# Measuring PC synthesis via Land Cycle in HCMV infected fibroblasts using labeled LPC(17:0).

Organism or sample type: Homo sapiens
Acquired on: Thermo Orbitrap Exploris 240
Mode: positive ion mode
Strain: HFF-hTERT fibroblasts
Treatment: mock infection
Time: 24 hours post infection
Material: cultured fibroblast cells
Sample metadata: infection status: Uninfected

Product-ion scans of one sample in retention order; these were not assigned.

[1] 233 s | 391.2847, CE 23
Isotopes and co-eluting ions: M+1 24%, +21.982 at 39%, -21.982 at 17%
MZ = [66.8913,70.9203,112.8545,203.8003];
y = [85,100,93,76];

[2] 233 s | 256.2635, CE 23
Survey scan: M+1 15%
MZ = [256.2635];
y = [100];

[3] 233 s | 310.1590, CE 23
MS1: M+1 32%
MZ = [57.1254,69.3183,82.5968,82.8610,85.1546,109.1899,116.2580,124.0823,199.0318,310.1586];
y = [7,7,7,6,7,6,7,7,6,100];

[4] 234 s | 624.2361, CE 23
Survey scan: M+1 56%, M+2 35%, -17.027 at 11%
MZ = [124.9385,166.8709,184.0734,314.6799,460.3809];
y = [90,100,99,96,91];

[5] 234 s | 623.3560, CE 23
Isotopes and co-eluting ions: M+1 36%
MZ = [269.9362,483.5874,550.9702,623.3550];
y = [4,4,4,100];

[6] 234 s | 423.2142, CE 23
MZ = [122.0350,197.8214,232.2816,400.2103,423.2142];
y = [7,7,7,7,100];

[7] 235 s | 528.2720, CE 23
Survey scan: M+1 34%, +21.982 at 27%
MZ = [133.0852,387.2523,506.5723];
y = [72,100,67];

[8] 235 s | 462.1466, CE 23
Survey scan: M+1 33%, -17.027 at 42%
MZ = [57.8897,60.0055,85.0069,184.9854,193.8778,378.2536];
y = [94,91,94,89,94,100];

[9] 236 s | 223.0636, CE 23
MZ = [207.0334,223.0634];
y = [10,100];

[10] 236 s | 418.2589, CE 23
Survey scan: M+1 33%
MZ = [56.9175,82.0830,146.8579,180.1578,202.2352,282.9035];
y = [77,89,92,95,89,100];

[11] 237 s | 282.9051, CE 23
MZ = [189.0179,201.7711,258.7988];
y = [88,100,77];

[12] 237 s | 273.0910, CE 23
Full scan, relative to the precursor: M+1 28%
MZ = [61.0053,273.0911];
y = [2,100];

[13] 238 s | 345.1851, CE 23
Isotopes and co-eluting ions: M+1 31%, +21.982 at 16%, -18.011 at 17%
MZ = [60.9796,91.9091,203.0853];
y = [24,21,100];

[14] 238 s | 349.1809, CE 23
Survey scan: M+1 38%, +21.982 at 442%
MZ = [267.9319,309.8412,313.9256];
y = [86,98,100];

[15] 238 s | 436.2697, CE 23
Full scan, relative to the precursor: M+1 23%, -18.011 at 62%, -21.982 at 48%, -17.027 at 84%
MZ = [54.2294,54.9649,68.1186,70.9863,77.7862,82.7014,85.2432,87.6940,127.5295,209.7945,215.3572,240.4655,258.6182];
y = [87,80,85,85,79,73,84,79,70,79,86,70,100];

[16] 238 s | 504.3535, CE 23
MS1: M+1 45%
MZ = [98.0413,177.0925,192.1227,299.0596,310.0508,395.1223,445.2353,453.0789,468.4681];
y = [99,84,97,93,87,99,100,95,95];

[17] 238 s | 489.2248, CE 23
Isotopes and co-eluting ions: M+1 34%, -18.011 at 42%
MZ = [93.9884,102.0015,184.1893,191.1782,249.9505,267.1233,425.8228,466.5084,489.2235];
y = [6,7,7,7,7,13,7,7,100];

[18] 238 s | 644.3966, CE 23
MZ = [203.0699,390.4244,430.8816,441.1711,459.1803,619.1035,644.3950];
y = [22,21,23,25,100,20,28];

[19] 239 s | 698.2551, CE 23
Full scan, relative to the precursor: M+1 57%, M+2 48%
MZ = [91.9337,157.8174,221.0845,239.0953,295.1030,369.1231,647.0538];
y = [35,31,82,65,86,100,38];

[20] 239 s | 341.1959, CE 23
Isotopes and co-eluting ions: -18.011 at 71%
MZ = [83.9885,88.9780,173.0960,233.8068,275.0618,295.7541,334.2629];
y = [67,65,100,63,67,73,59];

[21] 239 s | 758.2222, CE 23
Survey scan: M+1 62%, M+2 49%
MZ = [80.9477,149.0450,154.0812,167.0556,190.9650,221.0846,225.0433,239.0944,281.0508,299.0617,341.0178,355.0702,359.0278,415.0367,429.0884,489.0524,503.1078,758.2186];
y = [5,7,4,11,5,6,12,24,36,100,9,42,34,34,61,4,53,9];

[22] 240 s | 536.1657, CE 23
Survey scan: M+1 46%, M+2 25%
MZ = [143.0694,281.0517,299.0620,415.0369,519.1322];
y = [34,90,100,45,37];

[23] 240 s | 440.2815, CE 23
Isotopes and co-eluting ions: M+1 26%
MZ = [79.9839,94.0026,98.8982,406.2239];
y = [72,81,100,94];

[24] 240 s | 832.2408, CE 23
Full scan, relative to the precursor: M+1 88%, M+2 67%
MZ = [121.8448,221.0847,225.2713,233.7758,239.0954,280.8394,281.0516,299.0619,313.7568,355.0696,359.0288,429.0903,497.5849,503.1055,603.8740,608.4790];
y = [8,18,8,7,21,7,12,31,9,100,13,12,8,9,9,8];

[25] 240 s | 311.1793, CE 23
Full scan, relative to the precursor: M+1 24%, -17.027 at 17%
MZ = [91.9192,226.9794,231.9137,259.9284];
y = [77,75,88,100];

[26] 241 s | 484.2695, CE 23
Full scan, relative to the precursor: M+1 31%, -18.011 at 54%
MZ = [184.0738,249.2089,296.7143,349.0254,484.2748];
y = [50,42,43,41,100];

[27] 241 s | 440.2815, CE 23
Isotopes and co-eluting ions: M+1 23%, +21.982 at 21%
MZ = [235.2271,273.7292,311.1299,412.4365,436.0765];
y = [16,15,100,17,15];

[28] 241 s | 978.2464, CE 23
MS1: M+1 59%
MZ = [109.1036,118.9610,122.8809,126.1260,128.1315,164.9655,193.0496,299.2995,385.0925,619.3851,646.4877,655.5607,799.5825,961.2209,962.2220];
y = [7,8,8,7,7,8,18,7,21,8,8,7,8,100,9];

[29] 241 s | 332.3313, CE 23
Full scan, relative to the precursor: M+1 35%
MZ = [52.5335,56.3488,59.3774,88.7533,124.0504,134.1356,158.6586,177.6435,332.3312];
y = [3,3,3,3,4,3,4,4,100];

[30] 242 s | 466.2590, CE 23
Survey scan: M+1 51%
MZ = [55.1287,55.5580,58.2015,64.1932,74.5039,103.2122,111.4683,123.3043,161.2617,167.4586,190.4369,222.4815,265.5987,454.1110];
y = [78,79,94,81,87,84,100,90,88,92,90,86,89,85];

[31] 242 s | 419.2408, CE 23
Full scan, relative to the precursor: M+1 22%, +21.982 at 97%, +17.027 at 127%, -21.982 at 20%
MZ = [55.0235,68.9955,101.0926,141.8760,232.9267,261.8582,293.8911,328.8116,411.8604,419.2401];
y = [4,4,5,5,4,4,5,5,4,100];

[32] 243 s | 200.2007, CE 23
MZ = [58.0685,65.9836,97.8965,121.0492,165.9103,200.2008];
y = [2,2,2,2,2,100];

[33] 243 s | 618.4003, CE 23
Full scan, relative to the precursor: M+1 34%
MZ = [156.9578,184.0736,184.2076,314.1159,327.2957,472.4623,559.0798,594.9579];
y = [64,100,72,55,58,55,73,64];

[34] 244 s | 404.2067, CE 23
MZ = [53.0990,102.8051,104.5285,141.5515,185.1700];
y = [89,86,76,85,100];

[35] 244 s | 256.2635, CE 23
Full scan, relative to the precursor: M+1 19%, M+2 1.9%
MZ = [256.2633];
y = [100];

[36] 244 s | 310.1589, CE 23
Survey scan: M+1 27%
MZ = [63.0613,90.9768,128.1632,134.8623,168.8805,254.7843,258.0382,290.6950,310.1586];
y = [4,5,5,5,5,5,5,5,100];

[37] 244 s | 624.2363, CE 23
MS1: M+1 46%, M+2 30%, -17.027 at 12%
MZ = [104.0554,239.0946,526.6681];
y = [75,100,76];

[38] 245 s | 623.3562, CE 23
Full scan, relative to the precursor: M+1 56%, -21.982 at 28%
MZ = [103.0556,155.1208,192.2026,219.1097,308.7304,376.2045,623.3551];
y = [2,2,3,2,2,3,100];

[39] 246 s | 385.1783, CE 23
MZ = [67.0542,91.0544,95.0853,109.1009,129.0689,195.2481,213.7991,221.2772,250.9142,250.9319,261.0423,264.0173,272.1054,292.6902,314.0977,351.6525,385.1780];
y = [4,3,4,3,3,3,2,3,3,3,3,3,3,3,3,3,100];

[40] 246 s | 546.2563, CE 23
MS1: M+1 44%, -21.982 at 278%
MZ = [85.9269,127.8875,167.9792,184.0735,485.2022,532.6674,546.2562];
y = [2,2,4,8,4,2,100];
